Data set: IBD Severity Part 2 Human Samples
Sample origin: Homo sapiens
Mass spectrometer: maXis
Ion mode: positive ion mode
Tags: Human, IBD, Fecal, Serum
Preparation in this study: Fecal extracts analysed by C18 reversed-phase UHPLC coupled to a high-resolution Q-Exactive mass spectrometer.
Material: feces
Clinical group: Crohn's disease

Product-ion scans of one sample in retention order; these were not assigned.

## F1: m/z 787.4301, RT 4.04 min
peak_mz,intensity
89.058,33
133.083,65
177.111,50
349.178,20
375.198,11
393.212,17
415.251,10
437.234,12
463.255,15
569.307,9
776.443,10
776.931,13
777.430,11
784.424,150
784.932,144
785.422,68
785.923,33
787.430,1000

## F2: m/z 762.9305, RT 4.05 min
peak_mz,intensity
89.059,172
133.085,1000
177.110,568
221.135,105
265.161,134
327.202,92
349.183,169
371.231,138
415.252,121
437.235,106
481.260,119
569.307,103
625.270,115
754.430,413
754.929,208
755.427,100
755.929,101
760.332,97

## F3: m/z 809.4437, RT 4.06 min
peak_mz,intensity
89.059,41
133.085,64
177.115,30
221.138,21
303.169,18
305.155,21
349.176,21
375.191,17
393.208,36
437.237,30
798.456,39
798.970,27
806.437,126
806.941,117
807.313,19
807.445,88
807.939,35
809.445,1000

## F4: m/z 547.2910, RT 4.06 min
peak_mz,intensity
89.060,31
133.084,67
177.110,23
180.100,30
217.104,16
287.141,15
309.158,15
349.182,25
393.208,48
437.237,46
481.264,47
482.266,18
503.261,17
503.933,16
525.286,33
545.286,308
545.622,177
547.291,1000

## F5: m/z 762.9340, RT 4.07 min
peak_mz,intensity
89.058,554
133.085,1000
175.096,231
177.111,578
265.164,85
283.174,93
287.148,109
305.154,86
327.197,96
331.172,167
375.202,112
419.226,92
525.289,106
569.316,92
623.248,147
754.423,131
754.928,145
760.334,87

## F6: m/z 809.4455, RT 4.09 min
peak_mz,intensity
89.058,59
133.085,118
175.096,33
177.111,103
180.099,31
221.139,26
287.148,27
353.216,26
371.226,37
441.275,25
481.259,22
798.448,60
798.959,34
799.455,54
806.441,114
806.937,102
807.449,68
809.445,1000

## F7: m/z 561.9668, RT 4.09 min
peak_mz,intensity
89.057,34
133.085,71
177.111,33
261.131,16
305.157,31
327.197,15
349.185,35
393.209,34
437.237,45
481.260,34
517.938,17
525.288,41
530.591,19
550.605,17
550.935,17
559.961,241
560.294,218
561.967,1000

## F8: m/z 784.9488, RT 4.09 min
peak_mz,intensity
89.058,735
133.085,1000
175.097,152
177.111,811
219.119,142
221.137,397
327.199,140
331.171,216
349.185,130
375.200,142
393.206,212
419.225,180
437.236,125
481.261,123
507.279,127
776.439,432
776.942,412
777.435,128

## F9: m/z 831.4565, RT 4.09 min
peak_mz,intensity
89.058,47
133.085,103
180.101,184
215.141,75
265.163,38
303.171,470
304.172,85
305.183,135
347.159,35
481.262,38
528.182,150
530.194,182
820.470,40
821.463,37
828.450,125
828.956,144
829.453,88
831.455,1000

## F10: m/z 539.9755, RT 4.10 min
peak_mz,intensity
89.059,527
131.069,79
133.085,1000
177.111,502
195.123,84
221.136,96
239.151,82
261.129,98
283.177,85
305.156,147
349.185,207
393.209,152
437.231,184
481.263,201
517.946,103
518.277,98
525.289,212
526.283,81

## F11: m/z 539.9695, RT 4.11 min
peak_mz,intensity
89.058,536
131.068,87
133.085,1000
144.076,137
166.089,97
177.112,299
217.105,96
243.123,79
261.131,93
287.150,108
305.155,153
331.173,108
349.181,156
393.208,146
437.236,436
481.264,265
517.940,86
525.289,201

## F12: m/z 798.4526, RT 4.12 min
peak_mz,intensity
89.059,315
133.084,1000
177.110,317
221.138,261
265.160,89
287.150,162
305.153,210
331.175,122
349.181,111
375.199,103
393.211,147
419.221,101
437.236,214
481.256,128
525.296,255
569.311,123
613.340,141
798.451,355

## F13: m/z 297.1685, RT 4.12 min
peak_mz,intensity
83.085,412
96.080,154
110.059,483
124.073,598
125.082,354
126.090,428
136.074,110
164.069,248
180.102,212
211.123,392
212.133,127
225.138,212
269.125,138
271.143,201
283.141,221
284.152,117
285.158,1000
286.157,157

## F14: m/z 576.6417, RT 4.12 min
peak_mz,intensity
89.057,59
133.084,64
166.092,19
177.111,43
287.148,16
305.157,23
349.187,23
393.210,40
437.235,50
481.260,36
525.290,55
526.284,17
536.273,18
558.292,18
569.315,40
574.635,262
574.969,247
576.642,1000

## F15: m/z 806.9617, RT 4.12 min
peak_mz,intensity
89.058,748
131.069,221
133.084,1000
175.095,155
177.111,690
178.114,139
221.139,213
283.174,153
327.203,216
371.219,137
393.213,156
415.250,179
437.240,194
481.255,199
503.308,140
798.450,317
798.951,441
799.457,202

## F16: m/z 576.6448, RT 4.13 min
peak_mz,intensity
89.059,140
133.085,184
177.111,109
217.104,31
283.174,24
305.162,34
349.185,35
371.231,22
393.215,34
437.235,60
438.239,25
481.260,101
525.289,109
565.274,22
569.315,81
574.635,274
574.969,214
576.642,1000

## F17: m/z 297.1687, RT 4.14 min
peak_mz,intensity
83.085,320
110.059,398
124.074,509
125.083,305
126.090,410
164.070,132
166.089,114
211.129,182
212.127,177
223.047,94
225.139,250
226.143,109
269.132,139
270.140,111
271.144,241
272.149,125
285.159,1000
286.160,200

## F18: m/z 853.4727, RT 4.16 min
peak_mz,intensity
89.059,28
133.084,60
177.110,83
303.170,17
309.191,22
349.178,19
375.199,18
415.265,17
437.239,29
459.279,23
525.289,18
593.333,22
842.480,31
842.988,68
850.464,92
850.967,106
851.485,93
853.470,1000

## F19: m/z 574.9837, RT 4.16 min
peak_mz,intensity
89.058,638
131.068,197
133.084,1000
137.057,162
144.076,141
166.088,222
177.111,543
221.135,173
261.129,233
349.179,211
350.184,165
393.211,227
437.231,659
481.262,657
525.293,487
526.297,174
557.236,233
569.309,457

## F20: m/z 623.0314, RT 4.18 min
peak_mz,intensity
373.174,111
393.972,106
415.974,81
455.988,136
464.218,92
465.225,90
466.233,526
467.239,283
468.249,126
475.993,110
477.989,231
540.006,744
558.015,210
591.317,195
592.321,110
620.670,205
621.001,173
623.032,1000

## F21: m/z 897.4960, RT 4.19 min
peak_mz,intensity
89.059,79
133.087,221
177.108,122
221.136,63
243.122,74
283.183,55
304.185,57
328.199,49
393.211,59
430.335,50
445.160,54
576.039,49
848.257,62
886.501,66
894.501,129
895.001,186
895.510,98
897.497,1000

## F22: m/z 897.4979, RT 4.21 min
peak_mz,intensity
133.082,69
177.114,52
179.118,41
221.136,58
223.157,38
283.175,52
376.196,39
437.242,40
613.347,50
804.438,39
886.491,53
894.354,85
894.491,73
895.017,161
895.134,48
895.436,43
895.512,70
897.503,1000

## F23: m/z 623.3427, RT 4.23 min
peak_mz,intensity
344.173,167
373.174,265
393.971,118
455.985,118
466.234,1000
467.238,386
468.247,679
469.254,198
477.990,247
540.005,613
558.015,213
591.318,277
592.318,164
593.333,330
594.335,137
620.668,204
621.004,208
621.337,159

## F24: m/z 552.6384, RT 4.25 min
peak_mz,intensity
89.059,178
133.084,562
144.083,60
146.091,58
166.086,121
172.087,51
177.110,179
180.100,84
301.150,50
412.230,54
498.243,50
514.186,56
525.287,106
526.184,79
535.154,65
550.636,198
550.955,84
552.636,1000

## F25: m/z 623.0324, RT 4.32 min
peak_mz,intensity
331.953,100
393.972,179
413.975,126
415.970,116
455.986,196
457.984,55
475.992,225
477.989,314
478.984,45
540.006,978
541.013,70
558.016,289
559.018,63
623.030,1000

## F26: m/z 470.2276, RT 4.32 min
peak_mz,intensity
123.065,54
148.073,56
157.097,48
180.099,112
182.106,49
213.102,64
237.164,54
241.072,48
291.094,47
299.142,69
343.133,45
345.143,1000
346.144,233
347.098,99
412.218,48
416.078,48
468.117,45
468.317,107

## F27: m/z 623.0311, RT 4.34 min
peak_mz,intensity
331.952,79
333.947,42
351.956,74
353.952,46
393.970,147
413.974,109
415.971,76
455.984,124
475.993,157
477.989,327
478.981,42
540.006,791
541.008,64
558.014,220
623.032,1000

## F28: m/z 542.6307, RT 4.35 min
peak_mz,intensity
89.057,131
133.085,150
177.112,118
188.107,64
254.142,72
272.173,92
352.106,62
365.123,62
420.230,81
421.231,103
424.092,71
448.128,72
501.145,61
525.294,72
540.197,401
540.627,245
540.959,129
542.635,1000

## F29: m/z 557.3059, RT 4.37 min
peak_mz,intensity
89.057,121
144.075,56
166.085,73
219.134,48
232.130,54
276.150,56
377.169,63
425.173,55
432.225,51
473.153,52
500.158,50
510.219,55
541.239,58
555.178,50
555.221,85
555.298,317
555.636,172
557.305,1000

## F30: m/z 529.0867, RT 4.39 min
peak_mz,intensity
217.023,678
218.025,69
223.075,233
249.054,207
250.059,77
251.069,473
252.072,116
267.064,441
268.066,111
269.079,1000
270.082,145
271.058,115
277.050,110
285.076,366
295.059,272
313.070,925
314.072,205
529.081,94

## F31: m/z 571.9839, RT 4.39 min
peak_mz,intensity
102.065,81
133.084,228
144.076,162
166.087,145
180.101,68
188.100,140
221.138,63
279.127,79
287.149,66
303.168,66
364.779,76
393.211,107
525.272,68
569.321,107
569.973,177
570.259,62
570.314,108
571.983,1000

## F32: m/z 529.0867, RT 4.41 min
peak_mz,intensity
142.936,172
217.024,646
223.076,322
224.071,121
249.050,141
250.058,109
251.071,619
267.065,391
268.071,151
269.080,1000
270.084,314
271.061,145
285.079,279
286.080,195
295.058,542
313.069,906
314.071,164
527.217,172

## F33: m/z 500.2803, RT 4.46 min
peak_mz,intensity
84.080,49
86.096,37
145.100,34
159.117,40
166.083,40
168.100,49
189.125,33
255.100,34
259.001,41
326.146,40
347.036,34
347.150,35
380.332,1000
381.333,321
399.353,43
431.215,35
497.330,51
500.279,973

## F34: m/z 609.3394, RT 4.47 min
peak_mz,intensity
80.053,67
89.060,149
133.084,245
144.074,84
166.086,63
177.114,104
179.114,50
180.101,1000
181.108,103
227.108,51
301.155,132
303.170,766
304.167,149
347.161,80
411.215,76
482.241,62
484.241,93
586.672,56

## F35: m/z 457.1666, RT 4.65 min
peak_mz,intensity
84.960,61
91.050,66
103.053,80
132.043,74
156.074,62
167.084,128
180.097,64
181.097,97
182.098,290
210.089,168
211.109,369
212.112,113
238.121,1000
239.128,218
250.122,65
268.132,626
269.136,202
285.113,70

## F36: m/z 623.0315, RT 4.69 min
peak_mz,intensity
89.058,69
133.085,52
311.946,37
331.953,64
393.970,179
413.976,109
415.972,91
455.985,159
457.981,57
475.994,170
477.989,278
540.006,804
541.007,86
558.017,301
623.031,1000

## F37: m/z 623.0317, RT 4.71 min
peak_mz,intensity
73.026,59
89.058,132
102.066,77
124.079,50
133.085,152
331.954,95
351.957,55
393.970,171
413.979,116
415.969,77
455.989,197
475.994,157
477.990,352
478.989,39
540.004,897
541.007,73
558.021,278
623.032,1000

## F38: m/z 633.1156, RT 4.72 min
peak_mz,intensity
87.042,150
89.057,471
102.065,468
124.078,371
131.068,131
133.084,1000
144.075,160
146.092,228
166.087,273
168.105,159
177.111,809
188.105,135
199.122,152
210.113,146
221.136,234
232.129,120
630.305,128
631.326,134

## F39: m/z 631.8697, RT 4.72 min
peak_mz,intensity
89.058,418
102.066,275
124.079,232
133.084,1000
146.093,163
155.096,140
166.088,162
168.106,153
177.110,588
188.100,132
199.123,97
210.115,101
221.136,128
232.126,87
254.137,106
265.165,120
629.290,269
630.296,83

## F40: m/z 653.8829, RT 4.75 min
peak_mz,intensity
80.053,81
87.041,68
89.058,330
102.066,246
117.090,112
124.079,279
131.067,73
133.084,1000
134.086,70
144.076,174
146.092,132
155.098,194
166.087,103
168.104,104
177.110,529
188.101,98
221.134,139
265.161,100

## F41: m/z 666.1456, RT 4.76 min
peak_mz,intensity
80.052,112
89.058,486
102.066,335
124.079,424
133.085,1000
144.076,181
146.091,330
155.098,202
166.090,176
177.111,714
188.102,154
199.124,191
210.114,188
221.138,243
232.130,111
254.141,120
265.164,164
276.156,111

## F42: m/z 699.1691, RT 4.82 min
peak_mz,intensity
89.057,378
102.066,275
113.059,116
124.078,347
133.084,1000
146.095,231
155.097,145
166.087,140
168.103,232
177.112,860
188.101,199
190.119,130
199.120,108
210.115,124
221.137,224
265.165,151
303.171,220
644.014,178

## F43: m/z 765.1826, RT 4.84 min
peak_mz,intensity
89.058,385
102.065,130
133.084,1000
144.075,149
146.093,219
166.087,394
177.110,720
188.103,298
210.115,398
221.138,335
232.132,151
243.148,139
254.144,181
265.163,132
276.155,143
309.184,195
763.681,144
765.185,141

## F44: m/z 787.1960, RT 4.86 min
peak_mz,intensity
89.058,432
117.089,166
124.081,161
133.085,1000
144.077,320
166.089,245
177.112,773
188.103,449
199.125,175
210.114,153
221.117,137
221.140,294
232.131,269
254.144,210
265.147,137
279.823,131
298.172,157
787.201,544

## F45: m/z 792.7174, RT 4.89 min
peak_mz,intensity
89.059,682
102.066,172
117.090,245
124.080,423
133.086,1000
144.077,279
146.093,254
155.099,556
166.090,340
168.108,181
175.098,177
177.112,804
188.102,219
199.125,320
210.118,216
221.139,439
232.132,280
265.163,169

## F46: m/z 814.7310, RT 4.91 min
peak_mz,intensity
89.058,345
117.089,140
124.079,219
131.068,122
133.084,1000
144.076,204
146.093,177
155.096,143
166.088,207
168.106,175
175.092,108
177.110,689
188.102,192
210.114,204
221.135,234
232.122,112
243.149,102
265.164,143

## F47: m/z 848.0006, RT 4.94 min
peak_mz,intensity
89.057,314
124.079,230
133.084,1000
146.092,255
155.098,193
166.088,191
168.105,124
175.094,162
177.111,662
188.102,318
199.124,171
210.113,179
219.115,140
221.136,289
243.151,233
265.161,270
276.156,139
309.185,146

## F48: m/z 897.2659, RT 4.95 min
peak_mz,intensity
89.058,467
117.089,142
131.069,96
133.084,1000
144.075,96
146.090,108
166.087,112
168.106,140
175.094,152
177.111,936
199.121,238
201.109,91
212.132,97
221.136,316
243.154,137
265.163,243
287.172,113
503.301,98

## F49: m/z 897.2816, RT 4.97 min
peak_mz,intensity
89.057,324
102.067,129
113.058,121
117.088,159
124.078,142
131.070,155
133.083,1000
146.092,124
155.096,163
168.104,143
175.094,176
177.111,632
199.123,165
221.136,484
243.151,134
265.162,255
287.175,146
309.193,185

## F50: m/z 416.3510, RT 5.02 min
peak_mz,intensity
95.082,129
105.066,90
107.082,114
124.107,96
126.125,224
133.096,104
145.097,116
147.113,261
159.112,215
161.127,1000
162.131,124
173.126,95
255.204,647
256.209,139
273.215,690
274.217,157
398.334,724
399.334,194

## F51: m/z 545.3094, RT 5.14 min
peak_mz,intensity
89.058,91
117.089,96
255.150,236
271.143,73
293.105,106
348.206,173
362.223,193
363.226,123
373.250,63
377.242,139
378.253,95
415.901,69
420.226,565
421.236,478
422.196,60
422.244,1000
423.247,469
433.287,61

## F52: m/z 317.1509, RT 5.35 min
peak_mz,intensity
82.979,35
120.078,59
121.091,35
124.074,79
138.087,108
180.101,1000
181.103,131
182.104,36
204.034,173
204.932,50
206.045,166
222.041,92
223.048,31
224.057,150
240.053,138
242.066,110
256.073,38
258.064,53

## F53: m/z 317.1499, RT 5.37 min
peak_mz,intensity
124.073,63
138.090,42
172.024,32
180.100,1000
181.105,89
204.034,202
205.038,38
206.048,119
222.043,72
224.057,96
240.052,218
241.061,78
242.067,112
243.071,46
249.081,52
258.063,49
275.133,63
276.964,34

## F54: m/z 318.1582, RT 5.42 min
peak_mz,intensity
124.073,59
137.057,205
138.092,131
164.038,52
180.102,1000
181.102,96
201.079,55
206.046,177
222.042,123
224.057,276
225.056,117
240.051,128
242.069,127

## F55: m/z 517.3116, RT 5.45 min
peak_mz,intensity
216.182,48
365.319,81
401.349,44
413.233,102
421.334,45
429.231,223
430.231,130
431.243,140
447.244,416
448.245,53
449.259,119
450.259,66
463.290,102
465.254,1000
466.256,301
467.269,101
469.253,43
477.185,43

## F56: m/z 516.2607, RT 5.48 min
peak_mz,intensity
107.083,81
133.100,97
213.160,84
255.207,58
353.174,62
365.322,66
383.327,76
429.231,195
430.233,81
431.243,231
447.241,390
448.246,86
449.260,97
463.287,246
465.251,1000
466.254,206
467.268,145
483.270,62

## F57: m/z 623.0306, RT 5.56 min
peak_mz,intensity
289.943,64
331.953,38
351.959,77
373.963,43
393.970,188
413.976,95
415.970,102
455.988,181
457.978,60
475.994,165
476.994,37
477.988,314
540.006,790
541.005,70
558.015,252
623.031,1000

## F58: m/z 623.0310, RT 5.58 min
peak_mz,intensity
331.952,77
351.954,44
393.969,117
413.977,124
415.976,53
455.990,141
457.982,44
475.994,136
477.988,323
540.004,863
541.008,103
558.015,283
623.032,1000

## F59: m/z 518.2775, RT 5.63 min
peak_mz,intensity
395.223,126
413.236,516
414.238,152
429.231,121
431.247,1000
432.249,335
447.238,100
449.258,866
450.257,118
451.269,81
453.261,59
465.249,142
466.257,113
467.267,490
468.267,156
484.393,63
495.259,153
496.267,71

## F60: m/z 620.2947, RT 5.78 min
peak_mz,intensity
204.970,53
289.944,41
331.952,125
349.960,41
351.961,55
391.972,39
393.970,189
413.975,107
415.974,156
455.985,160
457.984,44
475.994,115
476.997,50
477.989,357
478.990,51
540.004,1000
541.012,112
558.015,262
